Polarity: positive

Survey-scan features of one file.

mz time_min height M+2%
839.118 0.97 2.3e1 -
805.170 0.98 4.1e1 -
1201.220 0.98 3.9e1 -
797.127 0.98 3.7e1 -
157.008 0.99 2.4e1 -
102.052 0.99 2.1e1 -
362.993 0.99 2.1e1 -
912.012 0.99 1.0e1 -
275.989 1.00 6.1e1 -
138.055 1.00 2.6e1 -
460.202 1.01 6.9e1 -
174.893 1.01 1.5e1 -
115.034 1.02 1.4e1 -
495.012 1.03 4.8e1 -
367.999 1.03 2.3e1 -
113.963 1.03 1.1e1 -
105.105 1.03 1.1e1 -
189.032 1.06 2.8e1 -
102.052 1.06 1.3e1 -
531.052 1.07 2.5e1 -
130.961 1.07 1.2e1 -
205.949 1.08 2.6e1 -
113.960 1.08 1.7e1 -
543.112 1.09 3.3e1 -
321.957 1.10 3.6e1 -
397.030 1.10 2.0e1 -
292.999 1.10 1.3e1 -
145.048 1.10 1.2e1 -
115.037 1.11 2.1e1 -
101.019 1.11 1.3e1 -
277.025 1.12 7.2e1 -
322.967 1.12 3.9e1 -
139.034 1.12 1.8e1 -
361.980 1.13 1.9e1 -
325.036 1.14 3.0e1 -
465.980 1.14 8.1e0 -
362.998 1.16 3.6e1 -
261.046 1.16 1.7e1 -
143.031 1.16 1.4e1 -
202.959 1.17 8.1e0 -
543.084 1.18 1.5e1 -
495.018 1.19 2.3e1 -
129.020 1.19 9.8e0 -
104.104 1.20 3.9e1 -
128.946 1.21 3.1e1 -
115.035 1.22 2.0e1 -
494.997 1.22 2.0e1 -
113.961 1.23 3.1e1 -
128.027 1.23 8.8e0 -
114.968 1.23 1.4e1 -
143.957 1.23 1.1e1 -
174.077 1.24 1.7e1 -
382.084 1.25 2.4e1 -
145.046 1.26 1.3e1 -
152.054 1.27 3.4e1 -
113.966 1.29 3.0e1 -
275.985 1.29 2.9e1 -
127.037 1.29 1.9e1 -
129.014 1.29 1.5e1 -
101.040 1.29 8.6e0 -
146.089 1.30 7.0e1 -
101.022 1.30 1.5e1 -
364.062 1.31 6.7e1 -
143.963 1.31 1.1e1 -
161.088 1.32 5.5e1 -
124.040 1.32 2.4e1 -
152.058 1.32 1.3e1 -
141.957 1.34 5.1e1 -
104.106 1.34 2.0e1 -
461.969 1.34 1.3e1 -
114.967 1.34 1.1e1 -
141.014 1.35 2.3e1 -
451.023 1.35 1.2e1 -
222.057 1.36 1.9e1 -
143.028 1.37 2.6e1 -
463.960 1.37 1.2e1 -
464.986 1.37 1.2e1 -
128.950 1.38 2.6e1 -
303.956 1.38 1.5e1 -
431.951 1.38 1.2e1 -
404.978 1.38 9.1e0 -
158.959 1.39 3.7e1 -
322.578 1.39 9.1e0 -
130.964 1.40 2.0e1 -
314.963 1.40 1.5e1 -
433.975 1.40 1.3e1 -
129.016 1.40 1.2e1 -
127.034 1.40 1.2e1 -
143.955 1.40 1.4e1 -
151.063 1.40 1.2e1 -
104.052 1.41 3.7e1 -
269.971 1.41 2.1e1 -
465.965 1.41 1.7e1 -
277.024 1.42 2.7e1 -
191.015 1.42 1.3e1 -
435.962 1.42 1.2e1 -
134.037 1.43 1.2e1 -
117.934 1.45 9.1e0 -
123.050 1.46 1.3e1 -
643.161 1.47 2.0e1 -
189.033 1.48 2.0e1 -
148.056 1.48 1.7e1 -
364.063 1.48 1.3e1 -
157.010 1.49 6.8e1 -
125.023 1.49 4.9e1 -
338.088 1.49 3.9e1 -
193.028 1.49 2.9e1 -
673.162 1.49 2.8e1 -
349.059 1.49 1.3e1 -
215.014 1.50 5.6e1 -
147.025 1.50 4.4e1 -
406.147 1.50 3.6e1 -
143.953 1.50 1.3e1 -
447.971 1.50 1.2e1 -
175.018 1.51 4.3e1 -
230.986 1.51 3.8e1 -
335.941 1.51 2.3e1 -
229.152 1.51 5.3e1 -
348.067 1.51 5.0e1 -
287.977 1.51 3.3e1 -
201.955 1.51 2.9e1 -
263.952 1.51 2.6e1 -
451.979 1.51 2.6e1 -
485.013 1.51 1.2e1 -
336.949 1.52 1.0e1 -
158.963 1.53 3.2e1 -
323.073 1.54 1.2e1 -
130.962 1.55 2.4e1 -
130.049 1.56 3.2e1 -
256.122 1.57 2.3e1 -
145.931 1.60 1.3e1 -
130.966 1.64 3.1e1 -
141.957 1.68 6.2e1 -
121.061 1.68 1.9e1 -
130.961 1.69 3.0e1 -
275.892 1.69 9.8e0 -
113.962 1.70 2.9e1 -
158.959 1.71 5.5e1 -
127.040 1.73 9.1e0 -
128.951 1.73 3.3e1 -
514.118 1.75 2.5e1 -
145.926 1.75 1.9e1 -
186.956 1.76 1.8e1 -
143.953 1.78 2.1e1 -
186.961 1.79 2.1e1 -
117.931 1.79 1.2e1 -
322.583 1.82 3.6e1 -
333.131 1.83 2.9e1 -
158.001 1.84 9.1e0 -
229.147 1.85 3.7e1 -
130.963 1.85 3.4e1 -
666.068 1.87 4.2e1 -
205.117 1.87 1.7e1 -
130.048 1.88 7.0e1 -
123.042 1.88 7.0e1 -
538.113 1.88 5.4e1 -
298.563 1.88 4.8e1 -
119.046 1.88 3.6e1 -
152.053 1.89 3.9e1 -
290.979 1.89 3.5e1 -
213.975 1.89 2.7e1 -
269.556 1.89 1.7e1 -
113.961 1.90 3.9e1 -
159.029 1.90 1.7e1 -
241.155 1.91 3.5e1 -
142.048 1.91 2.5e1 -
170.043 1.92 6.4e1 -
219.044 1.92 1.6e1 -
117.937 1.92 1.0e1 -
169.011 1.93 3.4e1 -
462.241 1.95 1.5e1 -
158.004 1.99 1.2e1 -
241.148 2.00 3.5e1 -
117.931 2.00 1.2e1 -
112.954 2.00 9.5e0 -
702.121 2.00 2.4e1 -
114.968 2.01 1.1e1 -
666.260 2.01 9.1e0 -
233.148 2.02 4.0e1 -
112.959 2.02 1.2e1 -
143.953 2.02 9.1e0 -
193.930 2.03 9.1e0 -
152.054 2.04 6.1e1 -
116.070 2.04 2.3e1 -
613.132 2.04 1.1e1 -
258.141 2.05 2.4e1 -
145.925 2.06 1.5e1 -
128.950 2.07 4.3e1 -
114.974 2.07 1.2e1 -
260.165 2.09 1.0e1 -
326.163 2.10 1.2e1 -
193.922 2.13 9.1e0 -
335.160 2.13 9.1e0 -
130.045 2.16 9.7e0 -
229.154 2.17 7.2e1 -
111.975 2.17 1.0e1 -
322.082 2.17 9.0e0 -
113.963 2.21 4.7e1 -
182.958 2.24 9.1e0 -
141.955 2.27 4.7e1 -
275.106 2.27 1.6e1 -
130.964 2.28 4.5e1 -
186.955 2.29 2.3e1 -
130.048 2.31 1.0e1 -
388.212 2.33 1.3e1 -
112.955 2.33 1.0e1 -
159.964 2.35 9.1e0 -
186.954 2.38 2.7e1 -
117.937 2.38 1.5e1 -
217.148 2.39 2.6e1 -
113.965 2.42 4.6e1 -
114.965 2.42 1.5e1 -
143.070 2.44 1.1e1 -
169.048 2.44 3.6e1 -
145.925 2.45 1.1e1 -
128.950 2.47 4.5e1 -
130.966 2.47 4.3e1 -
111.018 2.50 1.6e1 -
247.965 2.51 1.9e1 -
171.025 2.51 9.1e0 -
117.933 2.53 9.2e0 -
107.046 2.55 1.1e1 -
434.143 2.57 2.0e1 -
159.963 2.61 9.1e0 -
206.041 2.62 1.3e1 -
141.958 2.63 4.7e1 -
169.050 2.64 2.4e1 -
203.134 2.66 3.0e1 -
171.061 2.67 1.2e1 -
308.086 2.71 6.3e1 -
404.145 2.71 4.6e1 -
279.129 2.75 3.4e1 -
141.955 2.76 3.3e1 -
422.157 2.77 1.3e1 -
159.027 2.78 3.6e1 -
260.155 2.78 2.8e1 -
114.969 2.78 1.6e1 -
111.983 2.78 1.2e1 -
233.147 2.85 5.4e1 -
159.030 2.85 3.0e1 -
141.958 2.86 3.7e1 -
132.097 2.86 2.1e1 -
231.957 2.87 1.1e1 -
157.078 2.88 1.1e1 -
112.956 2.88 1.4e1 -
156.958 2.89 9.1e0 -
130.965 2.95 5.6e1 -
128.948 2.98 3.8e1 -
229.152 2.99 1.5e1 -
114.970 3.00 1.2e1 -
112.957 3.01 1.2e1 -
186.956 3.02 3.1e1 -
298.093 3.04 3.4e1 -
111.018 3.05 2.4e1 -
154.986 3.07 9.1e0 -
186.958 3.14 2.2e1 -
111.020 3.14 2.1e1 -
186.951 3.16 2.8e1 -
100.509 3.16 9.1e0 -
111.982 3.17 1.5e1 -
130.063 3.19 1.3e1 -
112.958 3.19 1.2e1 -
189.074 3.20 6.4e1 -
223.101 3.20 2.1e1 -
146.054 3.20 1.6e1 -
115.959 3.20 1.2e1 -
145.928 3.21 1.4e1 -
483.034 3.22 5.0e1 -
207.064 3.22 3.1e1 -
443.021 3.22 2.1e1 -
442.007 3.22 1.6e1 -
307.166 3.23 5.9e1 -
249.072 3.23 3.9e1 -
186.956 3.23 2.7e1 -
159.959 3.26 8.3e0 -
562.247 3.27 2.1e1 -
111.018 3.28 2.7e1 -
112.956 3.29 1.0e1 -
115.964 3.35 1.3e1 -
110.018 3.35 1.2e1 -
599.157 3.37 4.2e1 -
581.137 3.37 3.7e1 -
141.957 3.37 3.6e1 -
186.954 3.37 2.8e1 -
114.088 3.39 1.6e1 -
157.999 3.41 1.7e1 -
112.014 3.41 1.1e1 -
147.040 3.43 1.8e1 -
182.977 3.43 1.2e1 -
787.203 3.46 3.5e1 -
186.956 3.48 2.9e1 -
611.150 3.51 3.2e1 -
141.955 3.52 2.9e1 -
111.982 3.52 1.7e1 -
110.016 3.52 1.4e1 -
128.951 3.53 4.4e1 -
111.018 3.53 2.3e1 -
334.034 3.55 4.1e1 -
117.091 3.55 1.9e1 -
127.071 3.55 1.8e1 -
163.096 3.55 8.5e0 -
438.184 3.57 7.1e1 -
114.970 3.59 1.0e1 -
613.125 3.59 4.2e1 -
159.963 3.59 9.1e0 -
693.074 3.60 5.4e1 -
603.126 3.60 3.3e1 -
128.948 3.61 4.3e1 -
579.123 3.61 3.4e1 -
186.952 3.61 2.6e1 -
112.012 3.63 1.4e1 -
436.174 3.64 3.6e1 -
130.162 3.64 1.9e1 -
115.965 3.65 1.2e1 -
177.055 3.66 4.8e1 -
100.505 3.66 1.0e1 -
467.118 3.67 6.8e1 -
110.016 3.67 9.1e0 -
111.017 3.68 2.7e1 -
112.959 3.68 1.3e1 -
113.962 3.69 5.8e1 -
159.963 3.71 1.3e1 -
437.189 3.72 2.2e1 -
112.018 3.74 9.1e0 -
265.151 3.79 4.1e1 -
600.111 3.79 3.2e1 -
1796.312 3.79 3.1e1 -
924.636 3.79 2.0e1 -
635.066 3.80 6.6e1 -
564.142 3.80 5.9e1 -
1795.348 3.80 4.5e1 -
609.598 3.80 2.3e1 -
1212.194 3.80 1.7e1 -
1200.239 3.80 1.4e1 -
288.012 3.80 1.3e1 -
635.556 3.80 1.0e1 -
681.063 3.81 6.4e1 -
1183.270 3.81 4.7e1 -
607.085 3.81 1.5e1 -
407.158 3.81 1.4e1 -
685.080 3.81 1.1e1 -
177.056 3.81 1.0e1 -
111.981 3.83 1.4e1 -
406.160 3.84 6.0e1 -
145.927 3.85 1.0e1 -
117.935 3.85 9.1e0 -
431.266 3.86 1.0e1 -
1214.165 3.86 9.1e0 -
422.152 3.88 5.5e1 -
233.080 3.90 7.0e1 -
112.018 3.90 1.2e1 -
724.090 3.91 3.1e1 -
463.185 3.92 2.9e1 -
754.059 3.92 2.1e1 -
545.028 3.93 2.7e1 -
349.131 3.93 8.9e0 -
627.146 3.94 4.4e1 -
215.121 3.96 1.2e1 -
117.934 3.96 9.1e0 -
158.002 3.97 1.9e1 -
171.993 3.97 1.2e1 -
338.057 3.99 2.3e1 -
141.959 4.00 3.1e1 -
112.956 4.00 1.3e1 -
112.012 4.00 1.3e1 -
145.928 4.00 1.2e1 -
635.282 4.01 1.0e1 -
110.016 4.03 1.3e1 -
130.005 4.03 9.9e0 -
127.074 4.03 1.7e1 -
117.931 4.04 1.1e1 -
619.067 4.05 6.3e1 -
593.110 4.05 3.1e1 -
1152.272 4.06 5.5e1 -
1746.345 4.06 5.1e1 -
1716.407 4.06 1.9e1 -
584.120 4.06 1.7e1 -
1521.270 4.07 5.6e1 -
565.849 4.07 4.3e1 -
1749.337 4.07 2.7e1 -
310.034 4.07 1.5e1 -
478.561 4.08 2.4e1 -
437.015 4.09 1.2e1 -
581.145 4.10 2.6e1 -
293.063 4.10 2.1e1 -
1066.194 4.11 8.2e0 -
151.036 4.12 3.4e1 -
112.952 4.12 1.7e1 -
447.087 4.13 4.2e1 -
432.102 4.13 1.7e1 -
110.017 4.14 1.3e1 -
114.972 4.14 1.1e1 -
128.951 4.14 3.9e1 -
186.956 4.14 3.3e1 -
159.100 4.14 3.2e1 -
111.017 4.14 2.5e1 -
375.125 4.14 1.8e1 -
158.003 4.14 1.5e1 -
141.958 4.15 2.9e1 -
610.259 4.16 3.7e1 -
